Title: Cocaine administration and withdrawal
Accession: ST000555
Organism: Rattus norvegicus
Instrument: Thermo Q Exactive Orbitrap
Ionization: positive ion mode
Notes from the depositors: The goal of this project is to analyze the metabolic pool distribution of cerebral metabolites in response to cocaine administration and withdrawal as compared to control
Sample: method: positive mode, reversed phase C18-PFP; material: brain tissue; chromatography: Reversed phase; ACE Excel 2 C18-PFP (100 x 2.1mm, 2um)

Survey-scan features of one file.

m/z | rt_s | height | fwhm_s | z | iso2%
711.9 | 280 | 4.8e4 | 2 | 1 | -
476.4 | 280 | 3.9e4 | 2 | 1 | -
322.0 | 280 | 3.7e4 | 3 | - | -
701.0 | 280 | 3.6e4 | 4 | - | -
327.2 | 280 | 3.0e4 | 3 | - | -
328.3 | 280 | 3.0e4 | 2 | - | -
716.2 | 280 | 1.0e5 | 2 | - | -
573.2 | 280 | 8.9e4 | 2 | 1 | -
581.9 | 280 | 8.8e4 | 2 | - | -
483.5 | 280 | 3.0e4 | 4 | - | -
187.0 | 281 | 9.7e4 | 46 | - | -
575.2 | 281 | 6.2e4 | 2 | - | -
571.6 | 281 | 5.4e4 | 2 | - | -
576.0 | 281 | 3.8e4 | 4 | - | -
435.2 | 281 | 3.7e4 | 3 | - | -
728.4 | 281 | 3.5e4 | 2 | - | -
497.5 | 281 | 3.1e4 | 2 | - | -
586.4 | 281 | 1.3e5 | 3 | - | -
738.2 | 281 | 9.0e4 | 2 | 1 | -
590.9 | 281 | 6.1e4 | 2 | - | -
580.7 | 281 | 5.8e4 | 2 | - | -
590.2 | 281 | 4.8e4 | 3 | - | -
580.2 | 281 | 4.2e4 | 2 | - | -
491.2 | 281 | 3.9e4 | 3 | - | -
596.2 | 282 | 8.1e4 | 2 | 1 | -
589.3 | 282 | 5.5e4 | 2 | - | -
588.3 | 282 | 5.5e4 | 2 | - | -
583.8 | 282 | 5.2e4 | 2 | - | -
507.4 | 282 | 4.9e4 | 1 | - | -
744.7 | 282 | 3.1e4 | 2 | 1 | -
740.4 | 282 | 2.9e4 | 2 | - | -
760.2 | 282 | 1.2e5 | 2 | 1 | 19
604.9 | 282 | 1.1e5 | 2 | - | -
505.7 | 282 | 8.6e4 | 3 | - | -
749.4 | 282 | 8.3e4 | 2 | - | -
506.6 | 282 | 8.0e4 | 2 | - | -
599.5 | 282 | 8.0e4 | 2 | 1 | -
601.6 | 282 | 7.7e4 | 2 | - | -
608.2 | 282 | 7.5e4 | 1 | - | -
498.3 | 282 | 6.5e4 | 2 | - | -
598.1 | 282 | 6.0e4 | 2 | - | -
261.2 | 282 | 5.9e4 | 2 | - | -
756.1 | 282 | 5.2e4 | 3 | - | -
611.1 | 282 | 3.9e4 | 4 | - | -
509.9 | 282 | 3.8e4 | 2 | - | -
176.1 | 282 | 3.5e4 | 34 | - | -
495.5 | 282 | 3.3e4 | 3 | - | -
493.0 | 282 | 2.9e4 | 3 | - | -
520.2 | 282 | 1.4e5 | 2 | - | -
513.0 | 282 | 1.2e5 | 2 | 1 | -
521.0 | 282 | 8.4e4 | 2 | - | -
606.9 | 282 | 7.3e4 | 2 | - | -
316.2 | 282 | 4.5e4 | 3 | - | -
517.1 | 282 | 4.5e4 | 3 | - | -
501.7 | 282 | 3.7e4 | 2 | - | -
512.0 | 282 | 3.4e4 | 2 | - | -
622.6 | 283 | 9.3e4 | 2 | - | -
522.0 | 283 | 8.2e4 | 3 | - | -
610.4 | 283 | 7.5e4 | 2 | - | -
188.1 | 283 | 6.7e4 | 2 | - | -
517.5 | 283 | 5.9e4 | 3 | - | -
511.0 | 283 | 3.6e4 | 2 | - | -
772.0 | 283 | 3.5e4 | 2 | - | -
519.1 | 283 | 3.1e4 | 3 | - | -
527.5 | 283 | 1.2e5 | 2 | - | -
528.6 | 283 | 1.1e5 | 3 | - | -
242.3 | 283 | 9.3e4 | 2 | - | -
619.0 | 283 | 8.9e4 | 2 | - | -
627.8 | 283 | 6.4e4 | 3 | 1 | -
260.1 | 283 | 6.3e4 | 2 | - | -
529.3 | 283 | 6.2e4 | 2 | - | -
617.0 | 283 | 6.1e4 | 3 | - | -
624.6 | 283 | 5.9e4 | 2 | - | -
525.2 | 283 | 5.9e4 | 2 | - | -
523.6 | 283 | 4.9e4 | 3 | - | -
518.3 | 283 | 3.3e4 | 2 | - | -
647.2 | 283 | 1.3e5 | 3 | 1 | -
638.8 | 283 | 1.1e5 | 2 | - | -
244.2 | 283 | 1.1e5 | 2 | - | -
532.0 | 283 | 7.5e4 | 2 | 1 | -
634.7 | 283 | 7.1e4 | 2 | - | -
536.5 | 283 | 6.9e4 | 2 | 1 | -
793.2 | 283 | 6.0e4 | 2 | 1 | -
636.7 | 283 | 5.3e4 | 2 | - | -
533.7 | 283 | 4.8e4 | 4 | - | -
539.5 | 284 | 7.4e4 | 3 | - | -
640.2 | 284 | 6.1e4 | 2 | 1 | -
645.4 | 284 | 6.1e4 | 1 | - | -
652.3 | 284 | 6.0e4 | 3 | - | -
643.6 | 284 | 5.9e4 | 3 | 1 | -
804.3 | 284 | 5.2e4 | 2 | - | -
538.2 | 284 | 5.0e4 | 2 | - | -
815.4 | 284 | 4.7e4 | 2 | - | -
648.9 | 284 | 4.6e4 | 3 | - | -
268.2 | 284 | 4.3e4 | 4 | - | -
633.4 | 284 | 3.3e4 | 2 | - | -
556.9 | 284 | 1.4e5 | 2 | - | -
656.0 | 284 | 1.4e5 | 1 | - | -
557.8 | 284 | 1.3e5 | 1 | 1 | -
549.5 | 284 | 1.3e5 | 2 | - | -
664.7 | 284 | 1.2e5 | 3 | 1 | 22
550.4 | 284 | 1.2e5 | 2 | 1 | -
546.8 | 284 | 7.3e4 | 2 | - | -
657.9 | 284 | 6.3e4 | 3 | - | -
540.3 | 284 | 5.5e4 | 3 | - | -
272.1 | 284 | 5.4e4 | 2 | - | -
545.5 | 284 | 4.0e4 | 4 | - | -
669.9 | 284 | 3.4e4 | 3 | 1 | -
564.2 | 285 | 1.2e5 | 3 | - | -
395.4 | 285 | 1.1e5 | 3 | - | -
379.2 | 285 | 6.6e4 | 2 | 1 | -
661.3 | 285 | 4.5e4 | 2 | 1 | -
650.8 | 285 | 3.7e4 | 2 | - | -
675.2 | 285 | 3.5e4 | 2 | - | -
401.4 | 285 | 3.4e4 | 2 | 1 | -
571.6 | 285 | 1.2e5 | 2 | - | -
572.5 | 285 | 1.0e5 | 2 | 1 | -
565.2 | 285 | 8.6e4 | 2 | 1 | 27
682.3 | 285 | 6.1e4 | 1 | - | -
673.5 | 285 | 5.6e4 | 2 | - | -
554.3 | 285 | 5.0e4 | 3 | - | -
683.0 | 285 | 3.5e4 | 2 | - | -
573.9 | 285 | 3.5e4 | 3 | - | -
687.5 | 285 | 3.2e4 | 2 | - | -
668.5 | 285 | 3.2e4 | 3 | - | -
580.2 | 286 | 6.8e4 | 2 | 1 | -
691.0 | 286 | 6.0e4 | 2 | 1 | -
426.1 | 286 | 5.3e4 | 2 | - | -
576.0 | 286 | 4.8e4 | 1 | - | -
700.0 | 286 | 3.9e4 | 2 | - | -
583.4 | 286 | 3.3e4 | 2 | - | -
570.1 | 286 | 3.2e4 | 2 | - | -
677.2 | 286 | 3.1e4 | 2 | - | -
394.0 | 286 | 3.0e4 | 5 | - | -
578.3 | 286 | 3.0e4 | 3 | - | -
228.2 | 286 | 1.3e5 | 3 | 1 | -
586.9 | 286 | 4.0e4 | 3 | - | -
583.0 | 286 | 3.8e4 | 3 | - | -
583.9 | 286 | 3.2e4 | 3 | - | -
587.6 | 286 | 2.9e4 | 2 | - | -
593.7 | 286 | 6.8e4 | 3 | - | -
578.8 | 286 | 6.1e4 | 4 | - | -
594.5 | 286 | 4.6e4 | 3 | 1 | -
601.6 | 286 | 4.4e4 | 3 | - | -
358.2 | 286 | 3.0e4 | 3 | - | -
338.0 | 287 | 6.0e4 | 3 | 1 | -
600.9 | 287 | 4.4e4 | 2 | - | -
608.1 | 287 | 3.4e4 | 2 | - | -
442.1 | 287 | 3.1e4 | 4 | - | -
442.3 | 287 | 3.0e4 | 4 | - | -
244.1 | 288 | 9.7e4 | 2 | - | -
409.1 | 288 | 5.5e4 | 3 | - | -
96.0 | 289 | 1.5e5 | 2 | - | -
207.1 | 289 | 1.1e5 | 2 | - | -
409.2 | 289 | 4.4e4 | 5 | - | -
318.1 | 289 | 4.0e4 | 4 | - | -
303.3 | 289 | 3.1e4 | 6 | - | -
86.5 | 289 | 3.8e4 | 10 | - | -
329.6 | 289 | 2.9e4 | 4 | - | -
242.1 | 290 | 6.0e4 | 2 | - | -
219.1 | 291 | 5.3e4 | 3 | - | -
289.0 | 291 | 4.0e4 | 2 | - | -
479.3 | 291 | 3.9e4 | 3 | - | -
404.0 | 291 | 3.1e4 | 2 | - | -
206.1 | 292 | 7.7e4 | 7 | - | -
164.3 | 292 | 6.4e4 | 29 | - | -
218.1 | 292 | 6.2e4 | 5 | - | -
284.1 | 292 | 6.0e4 | 2 | - | -
348.1 | 292 | 5.4e4 | 6 | - | -
214.2 | 292 | 3.0e4 | 13 | - | -
172.3 | 292 | 6.6e4 | 3 | - | -
288.4 | 293 | 5.2e4 | 4 | - | -
230.1 | 293 | 5.2e4 | 3 | - | -
213.1 | 293 | 4.5e4 | 13 | - | -
327.0 | 294 | 7.2e4 | 3 | 1 | -
240.2 | 294 | 4.9e4 | 3 | - | -
183.1 | 294 | 7.4e4 | 5 | - | -
329.1 | 294 | 7.1e4 | 2 | - | -
310.4 | 294 | 5.8e4 | 2 | - | -
345.9 | 294 | 4.8e4 | 3 | - | -
345.2 | 294 | 4.3e4 | 3 | - | -
447.2 | 294 | 3.9e4 | 3 | - | -
375.0 | 295 | 7.2e4 | 2 | - | -
376.9 | 295 | 4.6e4 | 2 | - | -
405.3 | 295 | 4.4e4 | 2 | - | -
292.2 | 295 | 4.3e4 | 2 | - | -
349.2 | 295 | 3.6e4 | 7 | - | -
414.2 | 295 | 3.4e4 | 3 | - | -
404.4 | 295 | 3.0e4 | 2 | - | -
253.1 | 295 | 1.2e5 | 3 | - | -
263.0 | 295 | 8.7e4 | 3 | - | -
275.1 | 295 | 3.6e4 | 18 | - | -
374.2 | 295 | 3.3e4 | 4 | - | -
270.1 | 296 | 9.2e4 | 2 | - | -
354.2 | 296 | 3.3e4 | 3 | - | -
285.1 | 296 | 3.2e4 | 11 | - | -
244.1 | 296 | 7.9e4 | 2 | - | -
415.3 | 296 | 5.8e4 | 3 | 1 | -
505.8 | 296 | 5.5e4 | 6 | - | -
113.2 | 297 | 3.1e4 | 16 | - | -
268.1 | 297 | 8.1e4 | 2 | - | -
500.3 | 297 | 5.0e4 | 3 | 1 | -
294.0 | 298 | 8.5e4 | 5 | - | -
482.1 | 298 | 3.0e4 | 3 | - | -
201.0 | 298 | 9.6e4 | 10 | - | -
313.0 | 298 | 2.9e4 | 13 | - | -
248.1 | 298 | 9.6e4 | 2 | - | -
451.2 | 298 | 8.1e4 | 2 | 1 | -
473.5 | 298 | 6.1e4 | 2 | 1 | -
550.9 | 298 | 3.1e4 | 4 | - | -
431.3 | 298 | 2.9e4 | 5 | - | -
317.2 | 298 | 2.9e4 | 7 | - | -
498.2 | 299 | 9.7e4 | 2 | 1 | -
343.3 | 299 | 6.7e4 | 2 | - | -
231.2 | 299 | 6.1e4 | 6 | - | -
338.2 | 299 | 5.0e4 | 2 | - | -
350.2 | 299 | 4.9e4 | 4 | - | -
238.1 | 299 | 4.4e4 | 3 | - | -
318.3 | 299 | 4.4e4 | 8 | - | -
466.2 | 299 | 3.3e4 | 2 | - | -
246.1 | 299 | 6.2e4 | 5 | - | -
250.2 | 299 | 3.8e4 | 7 | - | -
304.0 | 300 | 6.7e4 | 2 | - | -
269.1 | 300 | 5.5e4 | 9 | - | -
309.2 | 300 | 3.5e4 | 3 | - | -
905.9 | 300 | 3.5e4 | 5 | - | -
232.1 | 301 | 8.9e4 | 3 | - | -
215.2 | 301 | 7.1e4 | 3 | - | -
264.0 | 301 | 6.1e4 | 3 | - | -
221.2 | 301 | 5.2e4 | 4 | - | -
326.5 | 301 | 1.4e5 | 2 | - | -
254.2 | 301 | 1.1e5 | 2 | - | -
299.3 | 301 | 9.2e4 | 2 | - | -
258.1 | 301 | 8.8e4 | 2 | - | -
332.1 | 301 | 8.5e4 | 2 | - | -
288.1 | 301 | 8.0e4 | 3 | - | -
337.2 | 301 | 4.7e4 | 3 | - | -
293.2 | 301 | 4.4e4 | 7 | - | -
237.2 | 301 | 4.2e4 | 9 | - | -
283.1 | 301 | 3.9e4 | 13 | - | -
241.2 | 301 | 3.9e4 | 6 | - | -
160.3 | 301 | 3.4e4 | 43 | - | -
277.1 | 301 | 3.3e4 | 10 | - | -
287.1 | 301 | 3.1e4 | 14 | - | -
303.2 | 301 | 2.9e4 | 14 | - | -
294.1 | 302 | 8.8e4 | 2 | - | -
448.0 | 302 | 3.1e4 | 3 | - | -
271.2 | 303 | 1.0e5 | 2 | - | -
239.2 | 303 | 1.0e5 | 2 | - | -
335.2 | 303 | 9.4e4 | 2 | - | -
558.3 | 303 | 3.4e4 | 3 | - | -
397.2 | 303 | 3.3e4 | 2 | - | -
350.3 | 303 | 3.0e4 | 4 | - | -
389.2 | 304 | 5.4e4 | 3 | - | -
233.2 | 304 | 4.8e4 | 17 | - | -
391.2 | 304 | 4.1e4 | 4 | - | -
563.5 | 304 | 3.4e4 | 3 | - | -
196.8 | 304 | 1.4e5 | 18 | - | -
251.1 | 304 | 1.2e5 | 2 | - | -
339.3 | 304 | 8.1e4 | 2 | - | -
105.0 | 304 | 6.9e4 | 2 | - | -
144.4 | 304 | 4.2e4 | 3 | - | -
373.2 | 304 | 3.9e4 | 4 | - | -
395.2 | 304 | 3.4e4 | 21 | - | -
372.3 | 304 | 3.1e4 | 4 | - | -
194.4 | 304 | 3.1e4 | 3 | - | -
520.2 | 305 | 7.0e4 | 4 | 1 | -
519.4 | 305 | 4.6e4 | 4 | - | -
525.2 | 305 | 3.7e4 | 5 | - | -
369.3 | 305 | 3.2e4 | 6 | - | -
454.1 | 305 | 9.1e4 | 3 | 1 | -
459.3 | 305 | 3.8e4 | 2 | - | -
261.4 | 305 | 1.3e5 | 2 | - | -
267.2 | 305 | 1.1e5 | 2 | - | -
539.6 | 305 | 7.9e4 | 3 | - | -
268.3 | 305 | 5.2e4 | 7 | - | -
503.1 | 305 | 4.0e4 | 4 | 1 | -
523.2 | 305 | 3.9e4 | 3 | - | -
545.6 | 305 | 3.6e4 | 2 | 1 | -
569.4 | 305 | 3.3e4 | 5 | - | -
244.1 | 306 | 1.1e5 | 4 | - | -
325.2 | 306 | 1.0e5 | 3 | - | -
538.1 | 306 | 4.2e4 | 2 | - | -
341.3 | 306 | 4.1e4 | 1 | - | -
568.1 | 306 | 3.4e4 | 3 | - | -
228.3 | 307 | 1.2e5 | 2 | - | -
282.5 | 307 | 6.5e4 | 9 | - | -
276.1 | 307 | 5.7e4 | 4 | - | -
616.4 | 307 | 4.9e4 | 3 | - | -
104.4 | 307 | 4.9e4 | 10 | - | -
388.3 | 307 | 4.6e4 | 3 | - | -
195.0 | 307 | 4.5e4 | 10 | - | -
447.4 | 307 | 3.5e4 | 11 | - | -
216.2 | 307 | 7.1e4 | 10 | - | -
243.2 | 307 | 6.0e4 | 4 | - | -
351.2 | 308 | 3.1e4 | 3 | - | -
344.0 | 308 | 8.2e4 | 2 | - | -
265.2 | 308 | 7.6e4 | 2 | - | -
259.3 | 308 | 7.1e4 | 2 | - | -
327.3 | 308 | 6.4e4 | 3 | - | -
225.2 | 308 | 6.4e4 | 2 | - | -
423.2 | 308 | 4.9e4 | 7 | - | -
621.6 | 308 | 4.2e4 | 3 | - | -
638.3 | 308 | 3.5e4 | 10 | - | -
439.4 | 308 | 3.4e4 | 3 | - | -
328.4 | 308 | 3.0e4 | 3 | - | -
236.2 | 309 | 7.4e4 | 2 | - | -
646.4 | 309 | 7.1e4 | 2 | - | -
456.1 | 309 | 6.0e4 | 3 | - | -
384.1 | 309 | 5.1e4 | 3 | - | -
164.3 | 309 | 4.4e4 | 10 | - | -
670.2 | 309 | 4.4e4 | 2 | - | -
590.0 | 309 | 4.3e4 | 2 | - | -
595.2 | 309 | 3.9e4 | 7 | - | -
425.2 | 309 | 3.9e4 | 2 | - | -
603.3 | 309 | 3.8e4 | 3 | 1 | -
464.1 | 309 | 3.6e4 | 4 | - | -
420.2 | 309 | 3.4e4 | 5 | - | -
437.1 | 309 | 3.3e4 | 4 | - | -
905.7 | 309 | 3.2e4 | 3 | - | -
382.5 | 309 | 7.9e4 | 2 | - | -
345.4 | 309 | 5.8e4 | 3 | - | -
322.4 | 309 | 5.7e4 | 2 | - | -
377.2 | 309 | 5.5e4 | 2 | - | -
428.3 | 309 | 5.0e4 | 2 | - | -
383.2 | 309 | 4.9e4 | 2 | - | -
455.6 | 309 | 4.7e4 | 2 | - | -
376.1 | 309 | 4.5e4 | 15 | - | -
424.2 | 309 | 3.5e4 | 5 | - | -
596.3 | 309 | 3.3e4 | 5 | - | -
597.4 | 309 | 3.2e4 | 2 | - | -
598.2 | 309 | 3.1e4 | 4 | - | -
116.2 | 309 | 1.2e5 | 137 | - | -
574.2 | 309 | 6.1e4 | 2 | 1 | -
213.2 | 309 | 5.0e4 | 8 | - | -
298.2 | 309 | 3.9e4 | 6 | - | -
266.2 | 309 | 3.1e4 | 9 | - | -
467.5 | 309 | 3.0e4 | 4 | - | -
320.0 | 310 | 1.1e5 | 2 | 1 | -
297.2 | 310 | 6.4e4 | 2 | - | -
296.1 | 310 | 5.9e4 | 3 | - | -
466.2 | 310 | 5.5e4 | 3 | - | -
301.3 | 310 | 3.4e4 | 9 | - | -
471.4 | 310 | 3.1e4 | 8 | - | -
294.1 | 310 | 7.1e4 | 3 | - | -
277.2 | 310 | 5.3e4 | 3 | - | -
626.1 | 310 | 4.4e4 | 2 | 1 | -
651.0 | 310 | 3.8e4 | 4 | - | -
783.8 | 310 | 3.1e4 | 9 | - | -
643.4 | 311 | 5.7e4 | 3 | 1 | -
280.2 | 311 | 5.0e4 | 2 | - | -
674.4 | 311 | 4.8e4 | 3 | - | -
482.1 | 311 | 3.1e4 | 6 | - | -
611.5 | 311 | 6.5e4 | 3 | - | -
534.1 | 311 | 3.7e4 | 3 | - | -
441.1 | 311 | 3.4e4 | 3 | - | -
431.3 | 311 | 3.2e4 | 3 | - | -
249.2 | 311 | 6.4e4 | 3 | - | -
533.4 | 311 | 4.4e4 | 3 | 1 | -
738.2 | 311 | 3.2e4 | 3 | - | -
636.2 | 312 | 6.5e4 | 7 | - | -
456.5 | 312 | 6.5e4 | 2 | 1 | -
812.6 | 312 | 5.7e4 | 5 | - | -
193.2 | 312 | 3.6e4 | 3 | - | -
101.2 | 312 | 1.2e5 | 14 | - | -
360.1 | 312 | 1.1e5 | 2 | - | -
365.2 | 312 | 4.4e4 | 3 | - | -
497.3 | 312 | 3.0e4 | 10 | - | -
282.1 | 313 | 3.5e4 | 8 | - | -
319.3 | 313 | 5.9e4 | 2 | - | -
269.0 | 313 | 4.1e4 | 6 | - | -
670.2 | 313 | 3.6e4 | 3 | - | -
430.1 | 313 | 3.3e4 | 2 | - | -
434.4 | 313 | 3.1e4 | 5 | - | -
673.2 | 313 | 2.9e4 | 2 | - | -
262.1 | 314 | 7.7e4 | 2 | - | -
268.2 | 314 | 7.3e4 | 2 | - | -
255.2 | 314 | 4.8e4 | 6 | - | -
95.6 | 314 | 4.3e4 | 4 | - | -
732.6 | 314 | 3.2e4 | 3 | - | -
477.1 | 314 | 3.1e4 | 6 | - | -
406.2 | 314 | 3.1e4 | 3 | - | -
461.3 | 314 | 8.9e4 | 2 | - | -
329.2 | 314 | 6.5e4 | 6 | - | -
463.2 | 314 | 5.3e4 | 2 | - | -
422.3 | 314 | 4.5e4 | 3 | - | -
392.2 | 314 | 4.3e4 | 2 | - | -
418.2 | 314 | 3.3e4 | 7 | - | -
465.4 | 314 | 3.2e4 | 9 | - | -
495.2 | 314 | 3.1e4 | 5 | - | -
446.2 | 314 | 3.0e4 | 6 | - | -
469.3 | 314 | 3.0e4 | 2 | - | -
149.2 | 314 | 6.5e4 | 3 | - | -
91.2 | 314 | 4.0e4 | 8 | - | -
565.5 | 314 | 3.2e4 | 9 | - | -
577.2 | 315 | 3.1e4 | 9 | - | -
272.0 | 315 | 1.4e5 | 3 | - | -
301.2 | 315 | 1.2e5 | 3 | - | -
299.2 | 315 | 8.6e4 | 2 | - | -
646.2 | 315 | 7.5e4 | 2 | 1 | -
